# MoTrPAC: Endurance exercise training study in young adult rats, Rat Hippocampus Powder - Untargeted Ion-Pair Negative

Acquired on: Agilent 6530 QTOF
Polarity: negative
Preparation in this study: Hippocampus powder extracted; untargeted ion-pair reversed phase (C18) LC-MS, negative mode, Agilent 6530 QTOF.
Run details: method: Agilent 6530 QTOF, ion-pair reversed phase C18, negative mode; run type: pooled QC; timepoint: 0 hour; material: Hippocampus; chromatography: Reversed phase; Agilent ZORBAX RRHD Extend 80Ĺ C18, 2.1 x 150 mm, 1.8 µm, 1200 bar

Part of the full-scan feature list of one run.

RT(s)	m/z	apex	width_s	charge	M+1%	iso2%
858	573.311	2.5e3	8	-	-	-
858	1040.045	1.9e3	15	-	-	-
858	1184.041	1.9e3	12	1	91	-
858	1072.046	1.6e3	5	-	-	-
858	1064.046	1.6e3	9	1	97	-
858	1022.044	1.6e3	16	-	-	-
858	1110.048	1.6e3	6	-	-	-
858	1070.041	1.6e3	6	-	-	-
858	1002.031	1.5e3	12	-	-	-
858	1021.042	1.4e3	23	-	-	-
858	1078.039	1.4e3	7	-	-	-
858	1020.041	1.3e3	14	-	-	-
858	1009.030	1.2e3	8	-	-	-
858	1007.037	1.1e3	5	-	-	-
859	1115.020	1.8e3	16	-	-	-
859	1076.023	1.6e3	21	-	-	-
859	1175.018	1.6e3	22	-	-	-
859	1026.040	1.4e3	10	-	-	-
859	1034.049	1.1e3	19	-	-	-
860	484.276	3.3e3	12	-	-	-
860	1048.055	2.3e3	14	-	-	-
860	468.287	2.1e3	18	-	-	-
860	496.312	2.0e3	17	-	-	-
860	1103.040	1.9e3	12	-	-	-
860	1172.068	1.8e3	20	-	-	-
860	1162.058	1.8e3	7	-	-	-
860	1194.065	1.8e3	21	-	-	-
860	1178.052	1.7e3	10	-	-	-
860	1132.065	1.7e3	19	-	-	-
860	1122.060	1.7e3	8	-	-	-
860	1134.057	1.7e3	13	-	-	-
860	1106.035	1.6e3	10	-	-	-
860	1060.056	1.5e3	14	-	-	-
860	1050.052	1.4e3	6	-	-	-
860	1138.059	1.4e3	19	-	-	-
860	1056.055	1.4e3	20	-	-	-
860	1058.055	1.3e3	5	-	-	-
860	968.028	1.2e3	9	-	-	-
860	972.040	1.2e3	25	-	-	-
860	570.329	1.1e3	14	-	-	-
860	975.021	1.1e3	14	-	-	-
861	944.970	3.4e3	4	-	-	-
861	1128.038	1.6e3	12	-	-	-
861	1094.061	1.6e3	18	-	-	-
861	1160.059	1.6e3	12	-	-	-
861	1080.050	1.5e3	15	-	-	-
861	1170.058	1.5e3	11	-	-	-
861	932.019	1.4e3	8	-	-	-
861	498.294	1.3e3	26	-	-	-
861	860.995	1.1e3	4	-	-	-
861	1003.033	1.1e3	6	-	-	-
861	546.264	1.1e3	39	-	-	-
862	1180.069	1.8e3	13	-	-	-
862	982.026	1.7e3	20	-	-	-
862	1008.025	1.4e3	7	-	-	-
862	1139.032	1.4e3	8	-	-	-
862	586.328	1.1e3	20	-	-	-
863	1081.019	1.5e3	20	-	-	-
863	1018.018	1.5e3	20	-	-	-
863	1007.005	1.1e3	21	-	-	-
864	774.993	4.6e3	4	-	-	-
864	670.249	3.3e3	4	-	-	-
864	840.200	3.0e3	4	-	-	-
864	925.177	2.1e3	4	-	-	-
864	1120.024	2.0e3	23	-	-	-
864	1022.021	1.6e3	24	-	-	-
864	1094.018	1.5e3	12	-	-	-
864	1099.011	1.5e3	12	-	-	-
864	1167.023	1.5e3	20	-	-	-
864	1183.035	1.5e3	5	-	-	-
864	1029.009	1.2e3	11	-	-	-
864	491.307	1.1e3	10	-	-	-
865	484.264	3.4e3	12	-	-	-
865	1142.016	1.8e3	12	-	-	-
865	1066.015	1.8e3	11	1	70	70
865	1044.014	1.7e3	19	-	-	-
865	1174.030	1.7e3	17	-	-	-
865	1165.013	1.6e3	12	-	-	-
865	1102.020	1.6e3	12	-	-	-
865	1014.015	1.6e3	23	-	-	-
865	1108.995	1.5e3	6	-	-	-
865	1042.020	1.5e3	23	1	80	-
865	1141.016	1.4e3	12	-	-	-
865	1016.012	1.4e3	11	-	-	-
865	1125.018	1.4e3	19	-	-	-
865	1181.020	1.4e3	11	-	-	-
865	1021.003	1.4e3	13	-	-	-
865	1131.009	1.2e3	9	-	-	-
865	407.253	1.2e3	8	-	-	-
865	1083.012	1.1e3	8	-	-	-
865	933.999	1.1e3	12	-	-	-
865	1001.008	1.1e3	7	-	-	-
866	467.095	4.4e3	8	-	-	-
866	637.044	3.9e3	6	-	-	-
866	552.070	3.6e3	7	-	-	-
866	722.019	3.2e3	7	-	-	-
866	494.285	2.4e3	11	-	-	-
866	1090.023	2.1e3	18	1	69	-
866	1148.018	1.9e3	5	1	82	87
866	1185.008	1.9e3	12	1	93	-
866	1132.020	1.8e3	9	-	-	-
866	1162.024	1.8e3	25	-	-	-
866	1196.027	1.8e3	12	1	72	-
866	1080.014	1.8e3	7	-	-	-
866	1038.014	1.8e3	4	1	66	-
866	1136.012	1.8e3	9	1	91	-
866	1036.012	1.7e3	11	-	-	-
866	1128.018	1.6e3	18	1	85	-
866	1072.018	1.6e3	12	1	96	-
866	1019.007	1.6e3	7	-	-	-
866	1161.005	1.6e3	9	-	-	-
866	1117.015	1.5e3	11	-	-	-
866	1189.012	1.5e3	10	-	-	-
866	545.269	1.5e3	11	-	-	-
866	1173.010	1.5e3	6	-	-	-
866	1030.991	1.5e3	6	-	-	-
866	1195.014	1.4e3	13	-	-	-
866	1056.008	1.4e3	9	-	-	-
866	932.001	1.3e3	12	-	-	-
866	1115.004	1.3e3	12	-	-	-
866	571.315	1.3e3	12	-	-	-
866	952.001	1.2e3	10	-	-	-
866	928.016	1.1e3	11	-	-	-
867	475.305	3.6e3	6	1	32	-
867	857.987	3.2e3	5	-	-	-
867	130.941	2.7e3	7	-	-	-
867	806.997	2.5e3	8	1	38	-
867	891.975	2.5e3	5	-	-	-
867	1108.023	1.9e3	16	-	-	-
867	992.007	1.9e3	10	-	-	-
867	498.281	1.9e3	5	-	-	-
867	1182.018	1.8e3	9	-	-	-
867	1169.007	1.7e3	11	1	92	-
867	412.306	1.7e3	6	-	-	-
867	468.272	1.7e3	10	-	-	-
867	512.296	1.6e3	11	1	46	-
867	1147.008	1.6e3	7	-	-	-
867	1012.009	1.6e3	12	-	-	-
867	1155.009	1.6e3	10	-	-	-
867	1098.021	1.5e3	14	-	-	-
867	1159.000	1.5e3	9	-	-	-
867	571.839	1.5e3	9	-	-	-
867	964.007	1.4e3	19	-	-	-
867	1061.004	1.4e3	12	-	-	-
867	1006.011	1.4e3	12	-	-	-
867	1103.005	1.4e3	9	-	-	-
867	231.937	1.3e3	12	-	-	-
867	1076.995	1.3e3	10	-	-	-
867	994.005	1.2e3	5	-	-	-
867	1055.000	1.2e3	9	-	-	-
867	938.001	1.2e3	12	1	77	106
867	955.999	1.1e3	22	-	-	-
867	1075.015	1.1e3	20	-	-	-
868	976.988	2.1e3	7	-	-	-
868	1177.049	1.5e3	11	-	-	-
868	990.028	1.4e3	10	-	-	-
868	1017.018	1.2e3	19	-	-	-
869	503.367	3.6e3	5	-	-	-
869	980.996	3.0e3	12	1	50	-
869	1184.018	1.9e3	10	-	-	-
869	1124.020	1.9e3	14	-	-	-
869	1104.020	1.8e3	18	-	-	-
869	1112.026	1.8e3	12	-	-	-
869	1180.029	1.7e3	23	-	-	-
869	1144.022	1.6e3	14	-	-	-
869	1122.019	1.6e3	12	-	-	-
869	1157.004	1.6e3	12	-	-	-
869	1054.024	1.6e3	7	-	-	-
869	1088.025	1.6e3	10	-	-	-
869	1002.004	1.5e3	9	-	-	-
869	1052.007	1.5e3	5	-	-	-
869	1126.017	1.5e3	10	-	-	-
869	1176.019	1.5e3	10	-	-	-
869	1146.899	1.4e3	8	-	-	-
869	469.016	1.3e3	10	-	-	-
869	1151.015	1.3e3	20	-	-	-
869	973.999	1.3e3	11	-	-	-
869	485.267	1.3e3	12	-	-	-
869	1063.000	1.1e3	9	-	-	-
869	1035.008	1.1e3	12	-	-	-
870	872.003	5.7e3	5	1	29	-
870	826.764	2.0e3	11	-	-	-
870	741.791	2.0e3	11	-	-	-
870	279.155	1.9e3	7	-	-	-
870	1166.020	1.8e3	16	-	-	-
870	1142.038	1.7e3	23	-	-	-
870	1188.025	1.7e3	12	-	-	-
870	1164.015	1.7e3	10	-	-	-
870	1040.015	1.6e3	10	-	-	-
870	1100.024	1.5e3	23	-	-	-
870	556.269	1.5e3	8	-	-	-
870	656.814	1.4e3	11	-	-	-
870	1024.005	1.4e3	9	-	-	-
870	1146.022	1.3e3	11	-	-	-
870	998.007	1.3e3	12	-	-	-
870	1050.016	1.3e3	19	-	-	-
870	1033.016	1.2e3	14	-	-	-
870	822.590	1.2e3	10	-	-	-
870	996.007	1.1e3	12	-	-	-
870	1088.996	1.1e3	9	-	-	-
